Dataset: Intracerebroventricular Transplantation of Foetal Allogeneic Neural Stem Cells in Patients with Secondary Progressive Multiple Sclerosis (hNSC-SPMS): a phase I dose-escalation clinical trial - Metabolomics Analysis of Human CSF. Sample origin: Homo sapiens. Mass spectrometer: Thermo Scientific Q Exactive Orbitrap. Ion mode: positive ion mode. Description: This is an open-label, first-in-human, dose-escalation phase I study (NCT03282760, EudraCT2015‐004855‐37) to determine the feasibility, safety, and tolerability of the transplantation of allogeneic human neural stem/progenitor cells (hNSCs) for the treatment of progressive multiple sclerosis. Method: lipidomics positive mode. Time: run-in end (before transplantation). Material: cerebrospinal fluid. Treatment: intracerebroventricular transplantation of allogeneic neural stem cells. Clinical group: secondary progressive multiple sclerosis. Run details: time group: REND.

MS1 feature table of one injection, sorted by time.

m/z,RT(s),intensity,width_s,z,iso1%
382.0437,119,1.2e5,10,-,-
491.1440,119,1.1e5,10,-,-
491.1253,119,8.9e4,6,-,-
567.1014,119,8.8e4,10,-,-
171.1378,119,8.0e4,20,-,-
361.0069,119,7.2e4,9,-,-
597.1150,119,4.7e4,9,-,-
420.1532,120,1.9e5,7,-,-
239.0760,120,1.3e5,10,-,-
399.3462,120,9.5e4,21,-,-
589.3274,122,1.6e5,7,1,37
471.0600,122,1.4e5,9,1,39
466.1044,122,9.8e4,5,-,-
531.2742,122,9.3e4,5,-,-
299.2576,122,4.4e4,26,-,-
642.2095,123,1.3e5,6,-,-
744.2600,123,5.7e4,12,-,-
255.2317,123,4.3e4,26,-,-
418.2221,123,4.2e4,7,-,-
540.4467,123,4.2e4,9,-,-
310.3105,124,2.2e5,7,-,-
329.0069,124,6.4e4,21,-,-
389.0148,124,4.0e4,11,-,-
204.0899,124,3.8e4,7,-,-
563.0917,125,9.8e4,11,-,-
524.3709,125,9.2e4,6,-,-
387.3101,127,2.2e5,7,-,-
341.3055,127,7.9e4,14,-,-
427.3031,127,6.8e4,5,-,-
452.3944,127,5.9e4,15,-,-
263.1338,127,5.0e4,6,-,-
201.0970,127,3.1e4,7,-,-
674.4625,128,1.1e5,6,-,-
347.1215,128,3.7e4,9,-,-
241.2159,128,3.6e4,10,-,-
695.3575,129,2.3e5,6,-,-
336.3261,129,2.3e5,9,1,25
478.3886,129,1.7e5,9,-,-
257.2667,129,1.4e5,26,-,-
261.1482,129,7.1e4,10,-,-
